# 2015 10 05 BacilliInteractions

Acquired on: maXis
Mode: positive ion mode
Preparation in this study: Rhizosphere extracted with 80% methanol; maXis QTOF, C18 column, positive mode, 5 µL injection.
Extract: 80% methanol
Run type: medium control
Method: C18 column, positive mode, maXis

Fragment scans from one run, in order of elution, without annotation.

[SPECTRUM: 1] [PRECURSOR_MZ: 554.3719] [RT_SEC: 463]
#peak_mz Height
554.370 100.0
175.136 4.3
117.093 3.6
164.920 3.4
115.077 3.3
551.870 3.0
254.096 2.7
124.081 2.4
313.200 2.3
118.097 2.2
249.061 2.0
430.319 1.9
338.918 1.9
112.085 1.9
480.263 1.9
251.155 1.8
107.970 1.8
447.293 1.8
$$$$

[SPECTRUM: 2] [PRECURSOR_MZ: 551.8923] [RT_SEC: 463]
#peak_mz Height
117.091 100.0
254.095 41.9
175.133 39.9
172.097 38.1
118.093 37.8
505.333 34.0
331.208 31.3
233.178 29.6
255.155 29.6
321.224 27.1
131.067 26.5
159.103 26.5
431.240 26.5
232.836 26.1
339.225 26.1
87.043 25.4
99.083 24.7
244.921 23.4
$$$$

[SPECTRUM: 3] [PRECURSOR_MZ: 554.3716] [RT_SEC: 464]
#peak_mz Height
554.371 100.0
117.093 4.5
172.100 4.1
487.319 2.4
233.174 2.2
97.064 2.0
429.287 2.0
313.187 1.9
274.178 1.9
89.060 1.8
331.207 1.8
546.370 1.7
133.080 1.6
505.351 1.6
115.075 1.6
101.061 1.6
186.123 1.6
236.106 1.6
$$$$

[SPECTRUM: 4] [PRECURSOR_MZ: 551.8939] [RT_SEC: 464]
#peak_mz Height
117.090 100.0
371.247 69.7
172.099 59.4
155.088 53.3
209.109 46.1
254.104 46.1
118.097 44.2
480.711 43.6
148.001 43.0
487.324 42.4
159.140 41.8
233.175 41.8
239.195 41.8
115.962 41.2
545.381 40.6
175.136 38.8
530.388 38.8
550.296 38.8
$$$$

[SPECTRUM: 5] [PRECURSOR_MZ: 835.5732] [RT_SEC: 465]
#peak_mz Height
835.573 100.0
107.968 3.2
158.126 3.0
254.095 2.0
203.107 1.8
176.143 1.8
190.060 1.7
172.097 1.6
755.100 1.6
832.597 1.6
833.542 1.6
517.079 1.5
290.879 1.5
152.949 1.5
177.108 1.4
625.747 1.4
212.090 1.4
493.197 1.4
$$$$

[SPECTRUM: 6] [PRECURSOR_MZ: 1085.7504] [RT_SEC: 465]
#peak_mz Height
1085.752 100.0
175.034 5.4
743.215 5.3
118.094 4.8
101.099 4.7
679.249 4.7
840.115 4.4
577.221 4.3
233.182 4.2
753.789 4.1
941.778 4.1
585.663 4.0
803.041 4.0
816.336 4.0
1083.751 4.0
1001.357 3.9
469.371 3.8
511.291 3.8
$$$$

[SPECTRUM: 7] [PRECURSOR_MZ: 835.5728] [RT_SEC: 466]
#peak_mz Height
835.573 100.0
157.128 3.3
80.950 2.4
133.086 2.3
292.904 2.1
833.050 1.9
832.516 1.9
140.068 1.8
199.137 1.8
319.943 1.8
701.060 1.7
111.073 1.7
383.177 1.7
434.197 1.7
107.968 1.7
254.108 1.7
273.213 1.6
175.139 1.6
$$$$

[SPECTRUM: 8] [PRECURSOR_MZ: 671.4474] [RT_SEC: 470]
#peak_mz Height
671.443 100.0
133.085 26.5
89.060 23.1
166.090 15.4
177.112 15.3
102.069 12.2
257.143 12.1
331.175 12.0
144.080 9.9
254.094 9.5
80.950 9.0
255.156 9.0
623.044 9.0
315.184 8.9
164.928 8.1
342.993 7.8
346.844 7.8
192.132 7.7
$$$$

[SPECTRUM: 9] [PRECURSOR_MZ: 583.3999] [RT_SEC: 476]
#peak_mz Height
117.092 100.0
469.378 100.0
175.129 98.2
115.077 88.4
313.201 84.8
172.095 82.1
233.174 82.1
109.083 80.3
105.075 77.7
470.394 77.7
164.104 75.0
254.105 71.4
291.208 70.5
102.068 69.7
243.088 66.9
195.100 64.3
438.811 60.7
174.090 56.3
$$$$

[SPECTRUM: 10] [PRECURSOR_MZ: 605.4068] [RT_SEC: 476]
#peak_mz Height
605.403 100.0
133.086 11.5
144.075 10.0
102.072 8.5
161.120 7.9
159.116 7.0
255.163 6.1
603.451 5.7
124.086 5.6
168.107 5.6
153.084 5.4
201.128 5.2
103.087 5.1
284.846 5.1
103.073 5.0
146.089 5.0
232.142 5.0
490.291 5.0
$$$$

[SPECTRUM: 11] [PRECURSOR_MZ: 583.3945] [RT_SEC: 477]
#peak_mz Height
583.391 100.0
117.092 7.0
175.132 3.5
429.291 2.6
558.015 2.3
580.380 1.9
124.085 1.8
146.093 1.7
149.135 1.7
487.318 1.7
177.110 1.7
562.423 1.7
115.076 1.6
239.244 1.6
132.986 1.6
331.207 1.6
439.903 1.6
554.373 1.6
$$$$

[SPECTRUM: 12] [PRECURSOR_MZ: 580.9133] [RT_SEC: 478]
#peak_mz Height
429.279 100.0
255.161 81.1
389.254 71.1
331.211 59.4
371.239 57.8
175.133 56.7
487.317 56.1
233.177 46.7
84.049 45.0
390.278 45.0
345.192 41.1
81.069 40.6
313.195 40.0
405.232 38.9
453.027 38.9
177.118 37.2
172.097 36.7
206.004 36.7
$$$$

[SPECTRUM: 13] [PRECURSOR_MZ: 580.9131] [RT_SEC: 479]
#peak_mz Height
175.132 100.0
233.176 92.6
389.252 76.1
177.113 73.3
133.087 65.9
118.095 61.4
313.209 54.5
579.343 54.0
144.077 53.4
131.068 51.1
117.090 45.5
164.923 43.8
149.071 43.2
255.153 42.0
146.096 39.8
429.282 39.8
115.074 39.2
148.984 39.2
$$$$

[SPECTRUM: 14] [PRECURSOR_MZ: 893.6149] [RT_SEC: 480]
#peak_mz Height
893.617 100.0
157.124 6.3
232.130 4.1
177.113 3.1
133.087 2.7
154.094 2.5
107.966 2.5
166.092 2.3
571.113 2.3
221.141 2.2
134.090 2.0
892.072 2.0
887.991 2.0
147.102 1.9
292.132 1.9
184.985 1.9
290.862 1.9
185.131 1.9
$$$$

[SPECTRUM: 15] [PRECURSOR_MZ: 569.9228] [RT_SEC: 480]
#peak_mz Height
117.090 100.0
233.173 59.9
124.084 52.2
172.093 47.8
291.219 39.0
268.109 37.7
331.208 37.7
177.112 34.9
439.332 34.9
487.326 34.5
102.068 32.9
80.057 32.1
167.149 30.9
389.261 30.9
125.082 29.7
447.294 28.5
193.117 28.1
482.229 26.9
$$$$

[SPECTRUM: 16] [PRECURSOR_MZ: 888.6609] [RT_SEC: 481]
#peak_mz Height
157.123 100.0
888.657 54.9
215.165 29.0
273.204 28.0
115.076 25.7
99.079 25.0
158.128 24.8
124.085 20.6
341.985 18.2
123.121 17.1
360.155 17.1
161.113 16.8
537.135 15.4
133.100 14.3
159.132 13.8
175.127 13.8
270.782 13.8
637.409 13.8
$$$$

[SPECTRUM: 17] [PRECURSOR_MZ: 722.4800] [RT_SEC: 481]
#peak_mz Height
722.475 100.0
151.085 27.1
133.086 19.6
172.102 15.1
166.090 13.3
177.111 11.3
271.139 9.6
132.983 9.5
180.107 8.1
719.445 7.7
188.102 7.5
397.220 6.9
325.148 6.7
189.167 6.6
231.113 6.2
391.971 6.2
718.794 6.2
496.341 6.1
$$$$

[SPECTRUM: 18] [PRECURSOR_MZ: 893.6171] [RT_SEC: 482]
#peak_mz Height
893.617 100.0
178.117 2.2
133.088 1.9
144.080 1.7
328.149 1.7
647.422 1.7
350.181 1.6
115.075 1.6
279.229 1.6
628.381 1.5
659.421 1.5
862.546 1.5
221.099 1.4
891.629 1.4
180.898 1.4
722.954 1.4
166.094 1.4
145.076 1.3
$$$$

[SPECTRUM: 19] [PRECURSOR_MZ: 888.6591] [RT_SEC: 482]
#peak_mz Height
157.122 100.0
215.167 70.5
888.664 63.5
99.081 60.5
233.174 43.9
117.091 42.4
115.076 41.3
133.086 34.7
254.099 28.8
373.236 28.8
884.564 27.7
187.098 25.8
158.130 25.5
706.355 25.5
350.024 25.1
184.121 22.9
273.203 22.1
348.193 22.1
$$$$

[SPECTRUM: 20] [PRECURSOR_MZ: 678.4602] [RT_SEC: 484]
#peak_mz Height
133.087 100.0
166.090 59.8
89.060 50.7
146.090 38.0
145.086 32.7
177.113 31.0
464.297 30.6
105.094 30.3
191.129 30.3
111.077 27.5
382.270 26.7
188.102 26.4
564.004 26.1
351.251 25.7
329.194 25.4
99.851 25.0
118.080 24.6
137.028 24.6
$$$$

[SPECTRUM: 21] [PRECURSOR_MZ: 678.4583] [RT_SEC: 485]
#peak_mz Height
678.448 100.0
133.086 25.5
117.094 13.2
124.081 13.0
166.091 11.5
223.140 11.0
89.064 10.6
186.113 10.3
177.111 9.8
373.235 9.8
136.084 7.8
249.169 7.6
97.105 7.3
97.067 7.0
309.198 7.0
205.109 6.9
674.777 6.9
111.073 6.7
$$$$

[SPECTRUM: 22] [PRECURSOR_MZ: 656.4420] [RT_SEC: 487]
#peak_mz Height
656.437 100.0
147.103 20.8
177.114 15.2
133.089 15.1
146.092 9.2
166.088 8.9
188.103 8.9
205.141 7.7
102.067 7.1
124.081 7.1
99.079 6.8
320.223 6.8
191.128 6.6
208.161 6.4
233.170 6.2
221.137 6.1
363.130 6.1
103.043 5.9
$$$$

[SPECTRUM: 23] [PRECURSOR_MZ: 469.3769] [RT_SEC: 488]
#peak_mz Height
469.377 100.0
172.098 29.2
254.107 16.1
159.120 13.1
163.150 12.7
215.170 10.5
449.304 10.5
91.052 10.0
107.047 10.0
281.092 10.0
310.998 10.0
328.199 9.8
156.954 9.5
171.058 9.5
305.132 9.5
467.306 9.3
173.103 9.2
227.971 9.2
$$$$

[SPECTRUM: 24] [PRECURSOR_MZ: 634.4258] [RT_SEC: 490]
#peak_mz Height
634.424 100.0
103.076 10.5
117.092 10.5
144.074 8.8
631.062 8.0
161.121 6.8
177.113 6.3
597.831 5.9
166.090 5.8
146.091 5.7
210.125 5.6
631.400 5.6
632.328 5.6
255.156 5.3
232.130 5.2
632.659 5.2
375.230 5.1
383.060 5.1
$$$$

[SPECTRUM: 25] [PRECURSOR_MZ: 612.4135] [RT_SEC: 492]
#peak_mz Height
612.414 100.0
166.089 4.4
233.176 3.8
117.091 3.6
99.080 3.2
118.093 2.7
177.113 2.7
167.084 2.6
103.076 2.6
144.082 2.6
165.111 2.5
371.236 2.5
133.086 2.4
332.211 2.2
175.133 2.1
545.361 2.0
605.497 2.0
525.356 1.9
$$$$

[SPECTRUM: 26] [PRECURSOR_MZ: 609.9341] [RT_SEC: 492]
#peak_mz Height
313.199 100.0
233.175 85.0
89.061 69.4
175.133 65.6
447.300 60.0
144.074 56.7
186.119 49.4
429.284 46.7
172.097 45.6
563.378 41.7
117.090 40.6
389.249 40.6
188.106 40.0
328.030 40.0
157.125 39.5
165.114 39.5
145.084 38.3
409.776 38.3
$$$$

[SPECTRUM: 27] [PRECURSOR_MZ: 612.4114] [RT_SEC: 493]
#peak_mz Height
612.414 100.0
133.086 3.6
177.112 3.5
117.090 3.4
102.062 2.5
389.250 2.4
447.301 2.4
174.093 2.4
115.076 2.3
166.089 2.3
188.102 2.2
167.090 2.0
448.270 1.9
469.383 1.9
610.907 1.8
96.924 1.7
371.238 1.7
80.055 1.6
$$$$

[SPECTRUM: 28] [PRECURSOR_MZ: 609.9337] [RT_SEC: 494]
#peak_mz Height
117.088 100.0
177.110 93.4
144.078 77.7
175.134 74.6
371.235 59.8
188.104 52.3
233.173 50.0
103.074 47.7
389.256 37.9
102.067 37.5
221.134 37.1
563.388 34.8
487.326 34.4
165.110 34.0
283.039 31.2
231.128 29.3
334.903 29.3
373.237 28.5
$$$$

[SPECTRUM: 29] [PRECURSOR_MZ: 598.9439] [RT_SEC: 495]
#peak_mz Height
166.090 100.0
117.091 95.5
313.204 88.0
133.086 83.0
175.135 77.6
155.099 70.1
389.251 69.3
233.177 63.5
255.157 49.8
447.287 44.4
429.289 43.2
177.110 40.7
545.374 36.9
101.099 33.6
387.226 32.8
230.132 30.3
305.149 30.3
484.401 30.3
$$$$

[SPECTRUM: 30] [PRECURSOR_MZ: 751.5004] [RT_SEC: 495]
#peak_mz Height
751.495 100.0
151.084 13.0
133.086 12.8
221.140 12.7
177.113 12.4
162.106 9.6
209.135 7.8
238.148 7.6
307.188 7.4
108.088 7.2
117.092 7.0
109.074 6.7
709.449 6.2
283.976 6.0
249.142 6.0
453.907 5.9
235.127 5.8
247.175 5.8
$$$$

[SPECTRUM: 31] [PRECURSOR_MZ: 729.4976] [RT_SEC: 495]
#peak_mz Height
133.085 100.0
177.111 90.7
144.078 57.5
158.096 49.2
165.083 44.8
155.103 43.5
175.091 39.9
117.091 38.2
124.085 32.2
235.154 30.6
255.155 29.9
102.064 27.6
271.266 26.9
187.114 26.2
95.049 25.6
279.830 25.6
241.130 24.6
705.779 23.6
$$$$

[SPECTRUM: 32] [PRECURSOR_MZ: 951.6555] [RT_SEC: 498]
#peak_mz Height
951.655 100.0
308.067 3.5
950.142 3.3
175.094 3.1
275.091 3.1
157.123 3.1
376.199 2.9
226.177 2.8
431.252 2.8
946.505 2.8
931.749 2.7
622.697 2.7
188.113 2.6
255.099 2.6
460.778 2.6
254.095 2.6
682.720 2.5
293.145 2.4
$$$$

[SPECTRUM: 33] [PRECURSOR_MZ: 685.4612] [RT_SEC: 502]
#peak_mz Height
685.461 100.0
177.111 11.5
147.102 10.0
210.114 8.3
144.076 7.6
194.124 7.6
89.061 7.5
146.093 7.1
133.088 7.0
361.223 6.7
622.432 6.7
240.080 6.2
417.259 5.4
209.141 5.2
207.800 5.0
87.045 4.9
124.079 4.9
387.269 4.9
$$$$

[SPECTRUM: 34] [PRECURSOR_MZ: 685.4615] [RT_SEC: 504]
#peak_mz Height
685.461 100.0
172.099 19.9
133.089 13.6
147.100 12.4
115.071 11.9
164.099 11.9
102.069 11.4
205.143 10.7
117.093 10.6
177.118 9.5
678.870 9.1
305.173 9.0
254.101 8.9
178.000 8.8
178.135 8.8
89.056 8.6
554.876 8.5
144.079 8.4
$$$$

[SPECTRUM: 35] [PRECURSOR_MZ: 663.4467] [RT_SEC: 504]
#peak_mz Height
663.446 100.0
177.115 15.7
103.075 13.6
166.090 12.3
133.088 11.6
161.119 10.2
221.138 8.3
554.370 7.9
173.099 6.8
172.097 6.3
254.145 6.1
299.181 5.9
627.404 5.5
117.057 5.3
341.128 5.2
144.076 4.9
188.056 4.9
305.151 4.9
$$$$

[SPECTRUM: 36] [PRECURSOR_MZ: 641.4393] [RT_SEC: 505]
#peak_mz Height
641.431 100.0
117.090 10.5
175.103 8.0
177.111 6.9
89.058 6.7
210.117 5.9
172.100 5.9
371.229 4.9
165.086 4.8
144.076 4.7
389.261 4.5
233.172 4.4
133.084 4.3
99.082 4.2
255.158 4.2
429.346 4.2
174.080 4.1
114.066 4.1
$$$$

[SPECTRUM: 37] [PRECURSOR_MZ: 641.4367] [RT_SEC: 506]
#peak_mz Height
641.433 100.0
117.091 10.6
175.131 6.6
133.085 6.0
166.088 4.1
89.059 4.0
188.101 3.7
156.993 3.0
255.163 3.0
430.290 3.0
102.069 3.0
389.252 2.9
87.046 2.9
221.139 2.6
235.187 2.5
314.207 2.5
107.968 2.5
232.124 2.5
$$$$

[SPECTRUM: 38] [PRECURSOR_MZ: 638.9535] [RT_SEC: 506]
#peak_mz Height
175.134 100.0
233.174 90.7
636.073 87.9
146.093 86.1
635.733 84.3
117.090 78.7
144.080 66.7
177.110 61.1
291.216 54.2
389.240 54.2
621.414 53.7
188.103 50.9
103.077 45.8
131.069 45.8
133.085 44.9
636.401 42.6
232.137 40.3
255.160 38.0
$$$$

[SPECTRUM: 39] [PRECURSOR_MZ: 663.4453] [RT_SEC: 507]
#peak_mz Height
663.446 100.0
133.088 10.2
164.094 7.5
172.091 7.5
161.115 7.3
206.775 7.1
219.160 7.1
86.057 6.8
472.714 6.8
151.068 6.7
158.086 6.4
274.149 6.4
148.989 6.2
168.106 6.2
299.232 6.1
118.976 5.9
440.796 5.9
188.105 5.8
$$$$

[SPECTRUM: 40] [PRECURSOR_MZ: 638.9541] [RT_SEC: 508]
#peak_mz Height
117.092 100.0
175.133 77.9
133.088 55.2
188.102 46.9
233.173 43.6
389.246 39.0
371.239 38.6
197.113 36.2
313.198 33.7
635.745 33.1
186.134 27.0
80.057 24.5
172.098 24.2
302.197 22.7
429.285 22.7
103.077 22.4
89.063 22.1
102.068 22.1
$$$$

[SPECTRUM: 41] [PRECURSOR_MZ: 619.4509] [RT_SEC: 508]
#peak_mz Height
540.006 100.0
477.988 41.0
558.017 28.7
475.994 23.5
455.988 22.6
393.971 20.8
331.954 13.4
415.974 12.9
351.962 10.6
413.977 10.5
117.091 7.7
541.009 7.4
269.937 7.0
476.997 7.0
287.947 6.6
373.961 6.3
289.943 6.2
478.989 6.0
$$$$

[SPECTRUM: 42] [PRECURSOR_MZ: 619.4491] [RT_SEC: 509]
#peak_mz Height
540.006 100.0
477.989 42.6
558.017 29.2
475.993 26.5
393.971 21.5
455.988 16.0
413.975 15.8
415.972 12.7
541.006 10.7
457.981 10.5
117.092 9.9
353.954 9.8
331.953 9.7
168.005 9.4
351.957 9.4
291.937 8.0
289.943 7.3
478.989 6.9
$$$$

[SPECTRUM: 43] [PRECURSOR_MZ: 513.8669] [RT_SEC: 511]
#peak_mz Height
115.076 100.0
157.197 78.1
157.065 70.8
316.180 70.8
173.077 68.8
241.024 67.7
470.375 65.6
107.084 64.6
295.181 64.6
342.801 61.5
353.219 61.5
487.319 61.5
269.119 60.4
471.389 60.4
163.995 59.4
268.112 59.4
350.218 57.3
361.246 57.3
$$$$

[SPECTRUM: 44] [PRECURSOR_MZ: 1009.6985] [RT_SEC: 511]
#peak_mz Height
1009.698 100.0
215.171 3.9
240.086 3.9
550.669 3.8
164.930 3.7
157.121 3.7
313.302 3.5
132.987 3.4
175.140 3.4
252.167 3.4
254.095 3.4
677.824 3.4
690.429 3.4
676.887 3.3
1007.801 3.3
186.111 3.2
689.003 3.2
828.043 3.2
$$$$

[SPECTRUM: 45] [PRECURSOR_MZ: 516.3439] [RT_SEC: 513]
#peak_mz Height
516.346 100.0
172.092 7.8
495.327 7.3
241.093 6.6
371.237 6.6
281.125 6.4
295.195 6.2
186.116 6.0
513.811 5.9
213.029 5.6
429.271 5.5
232.108 5.4
430.311 5.2
431.223 5.2
285.046 5.1
292.094 5.1
200.033 4.8
507.606 4.8
$$$$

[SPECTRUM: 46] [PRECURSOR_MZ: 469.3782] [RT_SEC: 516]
#peak_mz Height
469.377 100.0
287.175 27.3
104.973 6.7
288.177 5.6
466.539 4.5
240.083 3.9
95.092 3.8
401.274 3.5
172.097 3.4
242.172 3.4
289.173 3.3
141.067 3.3
82.989 3.1
153.133 3.1
467.299 3.1
127.118 3.0
97.073 2.9
449.159 2.9
$$$$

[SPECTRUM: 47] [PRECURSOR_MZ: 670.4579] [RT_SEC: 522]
#peak_mz Height
670.458 100.0
175.134 6.3
117.090 5.0
233.178 4.7
255.158 4.2
124.084 4.1
115.076 3.3
313.204 2.8
447.310 2.7
102.073 2.7
487.248 2.5
487.329 2.3
371.253 2.3
429.280 2.3
101.065 2.2
119.089 2.2
603.410 2.2
107.972 2.0
$$$$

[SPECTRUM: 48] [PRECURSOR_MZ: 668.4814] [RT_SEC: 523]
#peak_mz Height
117.091 100.0
175.134 47.8
371.243 42.8
223.129 34.4
146.098 33.9
233.178 33.1
168.105 32.2
186.119 31.4
234.178 31.1
545.364 30.3
313.201 28.3
291.223 24.4
389.255 23.9
242.856 21.7
148.035 20.8
193.126 20.6
634.624 19.4
102.073 19.2
$$$$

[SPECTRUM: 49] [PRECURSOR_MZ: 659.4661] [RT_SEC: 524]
#peak_mz Height
117.091 100.0
233.175 38.6
175.133 33.0
313.201 32.3
659.465 28.7
255.154 25.9
118.096 23.8
389.249 23.3
331.212 22.3
177.112 21.4
115.074 20.6
603.396 19.3
89.062 16.1
525.857 15.8
213.111 15.6
561.354 15.0
155.081 14.6
219.171 14.6
$$$$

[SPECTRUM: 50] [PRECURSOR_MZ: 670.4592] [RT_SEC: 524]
#peak_mz Height
670.457 100.0
117.091 7.3
429.280 4.5
175.135 4.3
124.085 3.3
487.234 2.9
667.391 2.7
667.457 2.3
668.743 2.3
267.173 2.2
517.253 2.2
233.178 2.1
255.159 2.1
168.115 2.0
127.149 1.9
126.098 1.8
314.981 1.8
331.216 1.8
$$$$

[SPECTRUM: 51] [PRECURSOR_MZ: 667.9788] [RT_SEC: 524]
#peak_mz Height
117.092 100.0
186.127 73.4
118.096 72.2
487.329 71.0
175.135 63.6
255.157 62.4
389.251 58.6
367.270 55.6
303.173 54.9
237.817 53.7
447.294 53.7
313.200 53.1
233.177 52.5
248.980 52.5
291.216 51.9
146.094 50.0
254.098 50.0
662.680 45.7
$$$$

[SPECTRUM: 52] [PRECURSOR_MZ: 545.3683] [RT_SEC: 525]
#peak_mz Height
545.368 100.0
101.073 7.8
470.325 5.0
524.842 4.4
111.071 4.1
543.287 3.8
353.225 3.7
525.345 3.7
324.125 3.5
205.113 3.5
144.077 3.4
173.101 3.4
173.077 3.3
81.019 3.2
177.113 3.1
247.120 3.1
197.111 2.9
99.080 2.9
$$$$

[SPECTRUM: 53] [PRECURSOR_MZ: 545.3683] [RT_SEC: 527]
#peak_mz Height
545.370 100.0
101.072 10.9
157.119 6.4
155.103 6.0
237.091 5.1
254.113 5.1
371.236 4.8
271.100 4.7
353.230 4.7
136.050 4.7
138.035 4.4
331.223 4.3
203.139 4.2
377.215 4.2
524.340 4.0
122.065 3.9
265.133 3.9
205.116 3.9
$$$$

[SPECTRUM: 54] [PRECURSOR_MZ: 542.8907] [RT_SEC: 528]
#peak_mz Height
157.123 100.0
175.134 76.0
524.341 63.1
101.085 56.2
377.134 53.2
353.228 49.1
173.077 40.9
274.002 40.4
123.040 39.8
116.082 38.6
313.219 37.4
215.118 36.3
311.171 35.1
115.073 34.5
248.165 34.5
371.254 34.5
189.080 33.9
204.925 33.3
$$$$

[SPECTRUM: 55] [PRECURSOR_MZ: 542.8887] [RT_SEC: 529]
#peak_mz Height
157.126 100.0
115.073 79.3
172.105 60.3
107.973 57.1
487.369 57.1
97.077 52.4
505.321 52.4
195.087 50.8
227.096 47.6
377.141 46.8
349.970 46.0
340.983 45.2
244.150 42.1
186.115 41.3
315.160 41.3
353.262 41.3
469.359 41.3
331.320 40.5
$$$$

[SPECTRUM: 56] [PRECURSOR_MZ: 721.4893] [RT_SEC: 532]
#peak_mz Height
721.488 100.0
103.075 15.2
719.498 14.1
193.111 9.5
208.888 8.8
89.062 8.6
487.322 8.0
172.101 6.9
229.788 6.9
118.093 6.8
124.085 6.7
131.114 6.0
197.116 6.0
273.189 6.0
390.112 6.0
693.987 5.9
115.074 5.8
102.070 5.6
$$$$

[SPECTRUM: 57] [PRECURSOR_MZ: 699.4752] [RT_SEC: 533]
#peak_mz Height
699.475 100.0
233.173 11.3
172.096 10.3
117.092 9.2
254.101 8.1
291.219 6.3
186.122 5.9
177.112 5.6
124.083 4.7
331.205 4.7
99.082 4.3
165.104 4.2
133.063 4.1
175.094 4.1
696.437 4.1
482.958 4.0
389.259 3.9
265.174 3.8
$$$$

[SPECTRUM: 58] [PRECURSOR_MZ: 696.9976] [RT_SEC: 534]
#peak_mz Height
175.134 100.0
117.091 62.5
233.175 57.1
172.094 54.4
311.180 42.1
103.076 41.7
291.222 40.9
115.076 40.6
186.123 38.6
469.374 34.0
331.202 33.2
603.432 33.2
188.111 32.4
487.317 32.1
247.169 31.7
99.084 30.5
695.444 29.7
234.182 29.3
$$$$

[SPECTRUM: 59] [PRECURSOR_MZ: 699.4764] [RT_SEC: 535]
#peak_mz Height
699.475 100.0
117.092 8.6
233.177 4.9
175.135 4.7
172.096 4.3
254.100 4.0
133.088 3.9
124.082 3.6
157.124 3.1
80.053 2.8
313.198 2.7
103.073 2.6
563.383 2.6
429.285 2.4
157.106 2.2
662.457 2.2
183.210 2.2
545.361 2.2
$$$$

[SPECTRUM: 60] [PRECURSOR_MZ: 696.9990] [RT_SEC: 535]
#peak_mz Height
117.094 100.0
175.133 87.5
291.215 62.7
186.124 57.7
244.166 36.7
313.197 34.2
233.177 33.5
693.777 32.0
268.109 30.1
371.251 27.9
184.115 27.0
157.103 25.4
429.280 25.1
301.209 24.8
421.259 24.1
279.132 23.8
79.067 22.9
144.078 22.9
$$$$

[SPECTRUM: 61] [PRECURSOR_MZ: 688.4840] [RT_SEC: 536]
#peak_mz Height
117.092 100.0
175.131 75.0
487.322 48.6
389.246 29.1
124.087 25.2
115.075 21.1
197.119 20.3
176.138 20.1
233.177 18.8
313.201 17.4
231.157 17.0
331.208 16.4
621.420 16.2
343.155 16.0
170.009 15.6
334.126 15.6
95.087 15.2
336.999 15.2
$$$$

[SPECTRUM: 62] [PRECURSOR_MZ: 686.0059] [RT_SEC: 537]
#peak_mz Height
175.133 100.0
117.093 76.0
233.173 30.4
146.094 29.4
221.135 28.7
447.294 28.2
389.253 26.5
173.113 23.5
115.075 21.8
677.442 21.1
102.064 20.6
563.365 20.6
123.126 20.1
331.207 19.6
632.959 19.4
123.879 19.1
669.440 18.6
683.470 18.6
$$$$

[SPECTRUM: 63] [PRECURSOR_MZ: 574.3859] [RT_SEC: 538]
#peak_mz Height
574.387 100.0
115.076 8.5
553.345 5.1
111.081 4.6
255.153 4.0
107.971 3.8
73.031 3.6
469.321 3.5
101.059 3.4
215.129 3.2
158.121 3.1
157.083 3.0
165.094 3.0
488.339 3.0
126.086 2.9
209.783 2.9
114.089 2.8
162.020 2.8
$$$$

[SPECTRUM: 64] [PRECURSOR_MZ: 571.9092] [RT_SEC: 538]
#peak_mz Height
569.408 100.0
157.123 79.9
124.087 68.2
295.187 65.4
553.385 56.4
313.200 43.0
331.212 43.0
492.694 41.3
175.128 39.7
215.161 38.5
97.066 36.9
260.132 36.3
101.057 35.7
447.315 35.7
89.060 35.2
158.084 35.2
456.767 35.2
125.076 34.6
$$$$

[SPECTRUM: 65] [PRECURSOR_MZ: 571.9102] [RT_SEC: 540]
#peak_mz Height
157.123 100.0
124.089 76.9
117.090 71.8
553.363 64.7
125.082 62.2
122.076 55.1
99.077 54.5
353.237 51.9
164.923 50.0
371.244 50.0
133.088 46.8
356.820 46.8
570.135 46.8
152.085 45.5
429.279 45.5
138.030 44.9
115.075 42.9
413.985 42.9
$$$$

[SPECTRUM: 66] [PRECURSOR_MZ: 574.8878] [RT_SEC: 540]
#peak_mz Height
574.888 100.0
553.862 6.5
173.098 4.5
157.122 4.2
146.098 4.1
563.365 3.8
279.289 3.7
240.128 3.5
124.080 3.5
111.056 3.4
172.094 3.4
206.199 3.4
136.112 3.4
389.257 3.4
123.119 3.3
371.235 3.3
307.049 3.3
133.091 3.2
$$$$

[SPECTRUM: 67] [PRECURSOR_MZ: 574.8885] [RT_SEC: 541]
#peak_mz Height
574.888 100.0
70.914 10.3
553.877 7.9
268.117 7.3
447.286 7.0
359.212 5.1
116.994 5.0
114.094 4.9
524.324 4.9
173.098 4.8
249.218 4.8
273.205 4.8
146.094 4.8
97.067 4.7
143.122 4.7
525.336 4.7
162.043 4.5
87.043 4.4
$$$$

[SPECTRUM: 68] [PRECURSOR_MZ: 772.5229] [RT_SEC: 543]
#peak_mz Height
772.522 100.0
102.068 20.9
205.144 16.0
147.102 15.4
117.089 14.2
124.080 13.3
175.132 12.8
286.168 11.3
133.088 9.6
448.298 9.2
206.113 9.0
157.121 8.4
188.102 8.4
89.060 8.0
447.282 8.0
706.593 8.0
389.253 7.8
146.097 7.7
$$$$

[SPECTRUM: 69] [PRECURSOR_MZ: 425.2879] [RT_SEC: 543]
#peak_mz Height
425.285 100.0
87.050 11.0
250.966 10.4
115.981 9.7
407.220 9.5
142.089 9.1
207.105 8.4
107.086 8.2
212.099 8.2
362.824 8.2
189.025 8.1
130.089 7.9
173.132 7.8
216.189 7.8
225.887 7.8
215.097 7.5
311.286 7.5
151.113 7.4
$$$$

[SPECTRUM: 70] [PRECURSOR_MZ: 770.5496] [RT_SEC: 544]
#peak_mz Height
147.103 100.0
205.146 52.0
124.081 34.4
102.069 31.5
173.121 31.2
186.122 30.1
201.127 27.8
309.192 26.1
175.135 25.0
133.086 23.6
116.084 21.6
89.061 21.3
499.327 19.0
612.918 18.8
207.789 18.2
180.102 17.9
221.134 17.9
496.829 17.9
$$$$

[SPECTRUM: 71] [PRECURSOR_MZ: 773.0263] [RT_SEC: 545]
#peak_mz Height
773.025 100.0
147.105 14.9
133.085 13.7
771.504 12.8
158.094 11.7
116.086 11.3
197.120 11.0
80.053 10.6
89.060 10.5
193.109 10.2
124.088 9.9
146.096 9.8
387.236 9.6
293.218 9.5
342.225 9.5
498.346 9.5
285.201 9.2
229.801 9.1
$$$$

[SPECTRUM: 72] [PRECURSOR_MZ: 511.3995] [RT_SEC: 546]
#peak_mz Height
511.399 100.0
469.380 12.7
186.114 7.0
172.100 6.8
282.133 5.6
254.098 5.0
173.109 4.9
224.120 4.4
247.064 4.1
470.378 3.7
333.144 3.7
357.216 3.7
250.993 3.6
233.035 3.5
449.904 3.5
156.992 3.4
259.098 3.4
270.115 3.4
$$$$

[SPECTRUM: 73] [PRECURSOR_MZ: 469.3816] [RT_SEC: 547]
#peak_mz Height
467.374 100.0
469.383 50.7
172.098 19.8
287.175 12.3
467.543 12.1
158.082 8.6
254.100 7.6
107.091 6.7
326.177 6.4
466.539 6.2
303.238 5.9
467.268 5.9
157.089 5.9
87.045 5.6
131.991 5.5
251.066 5.5
115.978 5.3
153.073 5.3
$$$$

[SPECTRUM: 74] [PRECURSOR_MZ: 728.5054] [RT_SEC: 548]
#peak_mz Height
728.500 100.0
233.177 10.8
117.094 8.3
175.134 7.4
186.126 7.2
146.097 7.0
124.081 6.9
99.088 5.7
115.078 5.1
89.061 4.7
234.187 4.2
438.291 4.0
351.249 3.8
260.137 3.7
505.328 3.7
429.293 3.7
724.099 3.7
175.104 3.6
$$$$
